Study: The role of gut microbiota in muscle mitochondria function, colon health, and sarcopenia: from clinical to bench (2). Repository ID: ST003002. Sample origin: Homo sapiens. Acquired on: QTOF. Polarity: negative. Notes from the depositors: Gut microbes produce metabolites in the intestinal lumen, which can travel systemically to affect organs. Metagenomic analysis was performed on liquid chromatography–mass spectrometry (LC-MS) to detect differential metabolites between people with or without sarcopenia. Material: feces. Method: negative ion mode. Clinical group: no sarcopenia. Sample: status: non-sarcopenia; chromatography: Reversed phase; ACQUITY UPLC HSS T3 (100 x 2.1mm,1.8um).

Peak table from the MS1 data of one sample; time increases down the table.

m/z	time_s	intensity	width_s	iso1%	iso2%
179.002	75	3.6e2	2	-	-
240.994	75	1.1e3	4	-	-
285.880	75	9.9e2	5	-	-
265.079	75	6.6e2	2	-	-
221.987	75	6.4e2	3	-	-
360.071	75	4.1e2	2	-	-
147.976	75	3.5e2	2	-	-
120.038	76	5.6e2	4	-	-
271.924	76	5.0e2	3	-	-
249.903	76	3.8e2	4	-	-
151.887	76	3.5e2	13	-	-
99.009	76	3.4e2	3	-	-
119.036	76	3.2e2	3	-	-
157.863	76	3.3e2	3	-	-
176.034	77	1.0e3	4	-	-
254.070	77	9.3e2	3	-	-
225.063	77	6.5e2	4	-	-
384.934	77	4.2e2	36	-	-
391.937	78	7.3e2	3	-	-
365.043	78	7.2e2	3	-	-
150.042	78	6.7e2	5	-	-
393.935	78	5.3e2	3	-	-
387.023	78	5.2e2	3	-	-
409.978	78	5.1e2	3	-	-
222.041	78	3.9e2	4	-	-
535.153	78	3.9e2	2	-	-
305.046	78	3.8e2	4	-	-
173.045	78	2.8e2	4	-	-
88.989	78	2.6e2	4	-	-
255.232	78	2.5e2	5	-	-
227.904	78	6.4e2	10	-	-
427.914	78	3.9e2	3	-	-
393.893	79	4.2e2	20	-	-
153.032	79	3.7e2	2	-	-
229.902	79	2.9e2	3	-	-
202.072	79	3.6e2	3	-	-
201.124	80	5.4e2	5	-	-
193.017	80	3.7e2	4	-	-
291.988	80	3.5e2	10	-	-
201.834	80	2.6e2	4	-	-
392.119	80	1.1e3	6	-	-
210.088	80	3.6e2	4	-	-
983.988	80	2.3e2	4	-	-
192.958	81	4.2e2	7	-	-
184.885	81	3.9e2	7	-	-
210.900	81	4.0e2	11	-	-
121.923	82	2.9e2	3	-	-
981.016	82	3.3e2	10	-	-
232.975	82	2.8e2	5	-	-
203.886	83	3.3e2	8	-	-
223.847	83	5.6e2	8	-	-
179.039	84	1.2e3	6	-	-
194.928	84	1.1e3	9	-	-
146.966	84	1.0e3	89	-	-
216.909	84	4.6e2	9	-	-
181.839	84	3.6e2	4	-	-
103.040	84	9.6e2	6	-	-
130.943	84	4.1e2	12	-	-
167.881	84	3.5e2	7	-	-
247.839	84	2.9e2	5	-	-
157.863	84	2.7e2	6	-	-
141.018	85	3.5e2	7	-	-
186.970	85	4.1e2	8	-	-
195.933	85	3.2e2	6	-	-
245.895	85	3.1e2	5	-	-
59.015	86	3.5e2	8	-	-
215.140	86	3.3e2	5	-	-
514.891	86	2.6e2	6	-	-
251.078	86	6.3e2	6	-	-
188.986	87	5.9e2	15	-	-
201.834	87	3.3e2	9	-	-
303.939	87	4.7e2	4	-	-
346.926	87	4.5e2	4	-	-
145.862	87	4.1e2	25	-	-
195.771	87	3.4e2	5	-	-
217.025	88	9.6e2	9	-	-
280.027	88	9.3e2	9	-	-
379.919	88	7.1e2	5	-	-
241.069	88	9.5e2	8	-	-
244.044	88	9.4e2	8	-	-
321.118	88	8.2e2	5	-	-
341.120	88	7.6e2	4	-	-
265.964	88	5.2e2	6	-	-
355.001	88	4.2e2	7	-	-
295.984	88	4.1e2	8	-	-
470.146	88	3.3e2	3	-	-
83.051	89	7.6e2	7	-	-
309.945	89	7.6e2	8	-	-
310.950	89	7.3e2	6	-	-
468.150	89	5.9e2	5	-	-
202.072	89	5.9e2	7	-	-
332.019	89	5.8e2	6	-	-
408.028	89	5.2e2	3	-	-
307.975	89	4.3e2	5	-	-
81.035	89	4.0e2	4	-	-
455.053	89	3.7e2	2	-	-
983.989	89	2.5e2	6	-	-
495.169	89	1.1e3	5	-	-
301.941	89	6.9e2	5	-	-
196.047	89	6.3e2	5	-	-
284.935	89	5.3e2	10	-	-
290.009	89	4.2e2	4	-	-
274.014	89	4.2e2	4	-	-
381.914	89	4.1e2	3	-	-
323.004	89	3.3e2	4	-	-
85.066	89	3.2e2	7	-	-
180.053	90	8.2e2	5	-	-
194.049	90	6.2e2	7	-	-
266.090	90	5.4e2	5	-	-
311.955	90	3.0e2	3	-	-
281.248	90	3.9e2	36	-	-
955.970	90	2.7e2	5	-	-
124.891	91	4.1e2	22	-	-
117.020	91	3.0e2	5	-	-
293.011	92	2.6e2	6	-	-
263.975	92	3.6e2	3	-	-
301.973	93	5.8e2	9	-	-
200.863	93	5.4e2	5	-	-
275.907	93	4.7e2	4	-	-
277.905	93	4.4e2	3	-	-
110.985	93	4.0e2	19	-	-
241.927	93	3.9e2	2	-	-
271.999	93	3.8e2	3	-	-
202.861	93	3.7e2	4	-	-
103.921	93	1.0e3	36	-	-
217.884	93	9.3e2	5	-	-
251.863	93	6.8e2	6	-	-
253.861	93	6.4e2	5	-	-
239.932	93	6.3e2	5	-	-
141.056	93	4.8e2	6	-	-
146.939	93	2.4e2	4	-	-
249.952	94	7.3e2	5	-	-
115.077	94	7.1e2	4	-	-
255.859	94	3.0e2	5	-	-
138.056	94	6.6e2	13	-	-
283.068	95	1.2e3	4	-	-
182.046	95	1.2e3	8	-	-
151.027	95	3.6e2	2	-	-
255.232	95	3.1e2	5	-	-
197.031	96	6.2e2	4	-	-
151.887	96	3.8e2	16	-	-
291.107	96	3.5e2	4	-	-
180.831	96	4.0e2	9	-	-
178.951	97	2.5e2	4	-	-
217.118	97	3.6e2	4	-	-
185.876	97	3.1e2	4	-	-
197.903	98	4.8e2	26	-	-
223.848	98	8.0e2	11	-	-
170.884	98	6.3e2	26	-	-
378.918	98	4.1e2	41	-	-
198.907	98	4.0e2	19	-	-
245.869	98	3.1e2	3	-	-
243.898	99	6.4e2	15	-	-
192.958	99	5.1e2	15	-	-
335.064	99	3.6e2	4	-	-
201.889	99	7.5e2	9	-	-
222.952	99	5.1e2	20	-	-
269.913	100	7.6e2	16	-	-
186.856	100	4.9e2	26	-	-
184.885	100	4.7e2	13	-	-
141.017	100	4.3e2	13	-	-
203.886	100	5.2e2	14	-	-
210.900	100	4.6e2	16	-	-
130.943	100	4.4e2	16	-	-
195.933	100	4.0e2	11	-	-
173.081	100	3.8e2	5	-	-
167.882	100	3.6e2	11	-	-
219.978	101	9.0e2	17	-	-
227.904	101	4.2e2	14	-	-
245.895	101	3.6e2	10	-	-
387.140	101	3.3e2	5	-	-
225.929	102	8.6e2	27	-	-
214.880	102	3.7e2	4	-	-
165.912	102	7.3e2	12	-	-
291.989	102	4.9e2	21	-	-
134.047	103	1.1e3	4	-	-
302.065	103	7.7e2	3	-	-
390.954	103	5.9e2	2	-	-
326.110	103	4.4e2	3	-	-
392.951	103	3.2e2	2	-	-
201.124	103	8.2e2	6	-	-
144.067	103	4.0e2	4	-	-
393.893	103	3.6e2	8	-	-
113.025	103	3.5e2	4	-	-
69.035	103	2.8e2	2	-	-
293.873	103	4.5e2	3	-	-
291.876	103	4.4e2	3	-	-
185.874	103	3.9e2	3	-	-
175.021	103	3.3e2	3	-	-
255.899	104	5.1e2	4	-	-
257.897	104	3.7e2	4	-	-
99.045	104	3.2e2	4	-	-
259.962	104	3.0e2	4	-	-
250.982	104	2.7e2	3	-	-
277.897	104	1.3e3	3	-	-
279.894	104	1.0e3	3	-	-
265.963	104	5.7e2	3	-	-
237.004	104	3.7e2	2	-	-
245.914	104	3.2e2	2	-	-
139.889	104	2.7e2	2	-	-
